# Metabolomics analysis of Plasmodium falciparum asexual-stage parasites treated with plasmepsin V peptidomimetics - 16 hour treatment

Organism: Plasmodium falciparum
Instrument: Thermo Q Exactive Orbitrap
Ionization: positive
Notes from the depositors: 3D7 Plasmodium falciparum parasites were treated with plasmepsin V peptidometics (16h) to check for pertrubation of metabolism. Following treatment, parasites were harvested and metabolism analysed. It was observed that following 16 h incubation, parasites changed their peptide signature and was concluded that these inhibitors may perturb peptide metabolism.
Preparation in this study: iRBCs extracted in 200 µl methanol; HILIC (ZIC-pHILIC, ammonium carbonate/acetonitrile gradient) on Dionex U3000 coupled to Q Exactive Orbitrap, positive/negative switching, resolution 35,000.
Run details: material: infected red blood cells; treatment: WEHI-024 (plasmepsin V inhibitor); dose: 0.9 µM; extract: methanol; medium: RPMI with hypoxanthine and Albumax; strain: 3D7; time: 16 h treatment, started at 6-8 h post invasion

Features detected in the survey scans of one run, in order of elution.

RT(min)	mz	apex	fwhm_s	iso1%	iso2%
15.85	1058.498	3.4e4	16	-	-
15.85	1176.436	3.1e4	6	-	-
15.86	177.879	4.5e4	40	-	-
15.86	795.597	4.2e4	8	-	-
15.88	814.573	8.0e4	9	-	-
15.88	398.324	5.9e4	19	-	-
15.88	746.616	4.2e4	9	-	-
15.88	745.618	4.2e4	11	-	-
15.90	198.923	1.1e5	82	-	-
15.90	845.575	4.8e4	4	72	-
15.90	1114.444	4.4e4	7	-	-
15.90	995.506	3.5e4	6	-	-
15.91	340.203	4.6e4	5	-	-
15.91	1014.491	4.1e4	6	-	-
15.91	429.240	3.1e4	8	-	-
15.93	714.624	7.6e4	10	-	-
15.93	914.536	7.5e4	6	-	-
15.93	912.541	6.2e4	9	-	-
15.93	336.104	5.6e4	5	-	-
15.93	695.639	5.2e4	9	-	-
15.93	664.642	4.2e4	6	-	-
15.93	713.628	4.1e4	7	-	-
15.93	694.642	3.7e4	8	-	-
15.93	332.788	3.2e4	6	-	-
15.93	352.762	3.1e4	8	-	-
15.94	453.410	6.6e4	7	-	-
15.94	227.199	5.8e4	7	-	-
15.94	632.648	4.8e4	5	-	-
15.94	751.591	3.7e4	6	-	-
15.94	763.605	3.5e4	7	-	-
15.96	306.774	9.7e4	61	-	-
15.96	114.091	6.9e4	163	-	-
15.96	273.073	6.8e4	13	-	-
15.96	430.627	5.1e4	11	-	-
15.96	319.072	4.9e4	6	-	-
15.96	770.571	3.5e4	6	-	-
15.98	288.007	1.5e5	83	-	-
15.98	350.763	9.9e4	43	-	-
15.98	222.112	5.8e4	27	-	-
15.98	888.514	5.7e4	5	-	-
15.98	194.033	4.7e4	5	-	-
15.98	196.133	4.3e4	5	-	-
15.98	787.561	3.7e4	21	-	-
15.99	298.993	4.2e4	9	-	-
15.99	314.805	3.9e4	28	-	-
15.99	387.247	3.2e4	30	-	-
15.99	398.826	3.2e4	7	-	-
16.01	386.740	1.3e5	16	-	-
16.01	252.805	1.1e5	17	-	-
16.01	245.978	4.1e4	5	-	-
16.01	769.575	3.9e4	9	-	-
16.01	243.026	3.7e4	13	-	-
16.01	213.178	3.1e4	7	-	-
16.02	312.826	5.7e4	12	-	-
16.02	824.531	5.1e4	14	-	-
16.04	310.828	2.7e5	13	-	-
16.04	348.785	2.0e5	14	-	-
16.04	446.761	1.4e5	12	-	-
16.04	312.808	1.3e5	25	-	-
16.04	484.717	9.7e4	13	-	-
16.04	522.672	7.7e4	5	-	-
16.04	586.651	7.3e4	18	-	-
16.04	448.739	7.3e4	16	-	-
16.04	350.782	6.0e4	7	-	-
16.04	424.695	5.7e4	10	-	-
16.04	548.697	5.5e4	11	-	-
16.04	748.607	5.4e4	14	-	-
16.04	620.646	5.0e4	10	-	-
16.04	722.585	4.6e4	9	-	-
16.04	272.873	4.6e4	5	-	-
16.04	388.739	4.4e4	8	-	-
16.04	756.572	3.8e4	8	-	-
16.04	544.740	3.8e4	6	-	-
16.04	408.805	3.8e4	4	-	-
16.06	399.144	2.5e5	24	19	-
16.06	176.893	1.5e5	13	-	-
16.06	686.608	8.2e4	17	-	-
16.06	788.560	7.3e4	20	-	-
16.06	130.159	6.3e4	45	-	-
16.06	622.628	5.8e4	12	-	-
16.06	822.543	5.6e4	14	-	-
16.06	582.690	4.8e4	8	-	-
16.06	588.649	4.1e4	9	-	-
16.06	304.248	4.0e4	7	-	-
16.06	146.081	3.5e4	9	-	-
16.06	268.818	3.3e4	13	-	-
16.07	302.565	8.3e4	6	-	-
16.07	199.169	6.1e4	14	-	-
16.07	724.573	4.4e4	8	-	-
16.07	486.695	4.4e4	9	-	-
16.07	860.506	3.9e4	7	-	-
16.07	414.763	3.3e4	11	-	-
16.07	674.598	3.3e4	6	-	-
16.07	326.280	3.3e4	4	-	-
16.09	214.850	1.9e5	17	-	-
16.09	243.980	1.6e5	83	-	-
16.09	550.678	6.1e4	38	-	-
16.09	688.603	5.3e4	13	-	-
16.09	599.401	4.4e4	17	-	-
16.09	624.621	3.8e4	10	-	-
